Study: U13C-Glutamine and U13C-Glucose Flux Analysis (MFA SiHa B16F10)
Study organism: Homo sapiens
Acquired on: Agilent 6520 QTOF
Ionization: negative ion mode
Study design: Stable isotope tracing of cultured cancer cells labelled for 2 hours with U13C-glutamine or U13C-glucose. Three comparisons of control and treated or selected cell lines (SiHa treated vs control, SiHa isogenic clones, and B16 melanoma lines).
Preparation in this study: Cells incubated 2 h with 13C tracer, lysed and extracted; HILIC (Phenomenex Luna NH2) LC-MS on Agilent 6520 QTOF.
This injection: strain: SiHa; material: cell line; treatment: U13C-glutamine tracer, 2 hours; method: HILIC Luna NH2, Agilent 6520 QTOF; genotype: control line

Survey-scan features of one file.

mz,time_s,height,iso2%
171.038,831,5.1e3,-
131.046,831,5.1e3,-
359.046,831,3.7e3,-
168.029,832,2.2e4,-
369.079,833,4.7e3,-
173.045,834,2.7e4,-
148.053,834,1.1e4,-
364.062,834,7.8e3,-
145.098,845,6.0e3,-
540.053,846,2.4e4,6
221.060,846,6.2e3,-
662.100,847,1.4e4,9
562.035,849,7.2e3,-
188.939,851,3.7e3,-
116.962,857,4.5e3,-
122.968,860,4.0e3,-
136.044,884,4.3e3,-
244.059,885,1.3e4,-
278.047,885,1.2e4,-
275.123,885,6.8e3,-
96.970,886,1.8e4,-
242.080,887,3.3e4,-
182.059,887,2.0e4,-
122.985,887,1.1e4,-
461.112,887,5.4e3,10
167.035,887,5.2e3,-
95.963,887,5.1e3,-
521.079,887,4.3e3,-
123.994,887,4.2e3,-
483.094,887,3.8e3,13
280.038,887,3.7e3,-
168.043,888,3.5e4,-
78.960,889,8.8e3,-
174.954,903,4.0e3,-
350.040,916,5.9e3,-
128.035,918,7.5e3,-
288.066,918,5.4e3,-
272.089,919,3.9e4,-
260.089,919,4.2e3,-
796.227,919,3.5e3,-
311.093,920,3.4e4,7
306.077,921,1.0e6,6
328.058,921,5.1e4,-
635.141,921,2.6e4,17
344.032,921,1.9e4,-
330.057,921,4.1e3,-
143.046,922,9.4e3,-
228.099,922,5.7e3,-
160.007,922,4.3e3,-
651.115,923,8.6e3,-
657.123,923,6.2e3,20
673.098,923,4.2e3,-
329.061,924,6.8e3,-
254.077,924,5.5e3,-
366.016,924,4.4e3,-
177.034,925,4.0e3,-
318.077,928,5.6e3,-
660.131,930,8.6e3,23
353.049,934,1.6e5,7
263.006,935,4.1e3,-
267.092,938,3.7e3,-
265.148,942,3.8e3,-
245.114,942,3.5e3,-
231.097,943,4.1e3,-
232.924,945,1.3e4,-
292.891,946,4.7e3,22
172.958,947,3.5e4,-
173.958,947,4.7e3,-
154.947,948,2.3e4,-
203.069,948,3.9e3,-
202.072,949,4.5e3,-
136.937,951,6.2e3,-
175.043,953,1.9e4,-
188.057,953,1.4e4,-
176.047,953,4.5e3,-
189.056,954,4.2e3,-
130.052,955,1.3e4,-
248.973,955,7.7e3,-
178.054,955,4.8e3,14
154.952,959,1.7e4,-
210.034,960,5.9e3,-
116.966,960,3.2e3,-
328.065,963,5.9e3,-
613.144,963,5.6e3,-
136.942,963,4.5e3,-
232.932,963,3.6e3,-
232.015,963,3.4e3,-
121.039,963,3.4e3,-
71.021,965,3.7e3,-
117.023,966,6.1e3,-
136.032,967,9.8e3,-
133.022,969,7.3e4,13
137.035,969,4.8e4,-
115.011,969,1.8e4,-
136.944,973,4.2e3,-
303.043,974,5.2e3,-
650.042,974,4.0e3,-
628.060,975,3.5e4,6
606.079,976,2.7e5,6
644.033,977,2.6e4,16
302.540,977,2.3e4,-
666.015,977,5.9e3,-
563.072,978,1.0e4,-
207.077,979,5.0e3,-
494.052,979,4.9e3,-
314.972,980,4.9e3,-
236.992,981,1.1e4,-
587.032,982,1.1e4,7
565.051,983,8.2e4,6
425.083,986,1.3e4,13
603.005,986,9.6e3,14
216.983,990,4.5e3,-
338.067,993,5.6e3,-
259.023,994,1.1e4,-
248.974,995,6.6e3,-
265.148,996,3.7e3,-
286.912,1001,3.3e3,-
323.030,1002,6.1e3,-
346.056,1007,1.5e4,-
165.020,1007,3.3e3,-
156.946,1010,3.3e3,-
649.099,1024,1.5e4,-
671.080,1024,4.1e3,-
305.069,1026,1.2e4,-
633.125,1026,1.0e4,-
616.160,1026,5.7e3,16
272.090,1026,3.9e3,-
611.144,1027,7.5e4,15
651.098,1027,3.5e3,-
306.079,1035,4.9e4,-
308.076,1036,3.7e3,-
263.007,1038,4.5e3,-
252.924,1038,4.3e3,-
234.915,1039,7.8e3,-
312.890,1039,3.9e3,-
174.949,1042,2.1e4,-
350.859,1051,9.2e3,-
194.906,1053,1.9e5,-
272.882,1053,5.1e4,15
196.905,1053,1.6e4,-
195.906,1054,3.1e4,-
177.895,1054,4.9e3,-
117.929,1055,5.1e3,-
159.892,1056,5.1e3,12
176.895,1057,2.8e4,-
116.929,1058,4.3e4,-
192.907,1059,1.3e4,-
303.083,1060,4.7e3,-
310.990,1061,4.9e3,-
116.959,1079,4.9e3,-
138.940,1087,3.5e3,-
422.088,1088,4.5e3,-
205.036,1092,4.1e3,-
191.020,1098,7.0e4,17
195.033,1098,3.0e4,-
579.026,1098,1.3e4,5
115.022,1098,3.8e3,-
616.981,1098,3.6e3,19
194.030,1100,1.0e4,-
196.036,1100,1.0e4,-
111.009,1100,5.8e3,-
742.067,1103,3.4e3,-
114.927,1121,4.4e3,-
116.960,1121,3.9e3,-
188.903,1124,5.2e3,-
248.870,1128,4.4e3,-
402.011,1129,5.2e3,-
440.132,1130,6.5e3,-
132.937,1131,9.3e3,-
236.863,1132,3.5e3,-
175.044,1137,1.9e4,-
402.995,1144,1.7e4,5
440.950,1145,4.5e3,-
426.022,1152,5.3e4,4
463.978,1152,1.2e4,12
448.003,1153,4.3e3,-
207.069,1160,6.5e3,-
320.062,1174,4.0e4,-
303.056,1174,3.5e3,-
342.044,1175,4.2e3,-
358.018,1176,1.2e4,14
240.052,1176,5.5e3,-
302.052,1177,2.3e4,-
321.065,1177,5.4e3,-
210.914,1188,1.1e4,-
338.989,1190,5.6e3,10
212.911,1190,3.5e3,-
442.017,1202,6.1e3,-
481.977,1216,1.4e4,-
519.933,1217,5.4e3,-
402.011,1220,4.3e3,-
308.076,1221,3.3e3,-
176.897,1222,4.9e3,-
558.875,1223,3.5e3,-
263.006,1224,8.6e3,-
504.941,1224,6.4e3,-
542.900,1225,4.3e3,-
323.029,1225,3.8e3,-
482.961,1226,4.3e4,5
520.917,1226,1.4e4,-
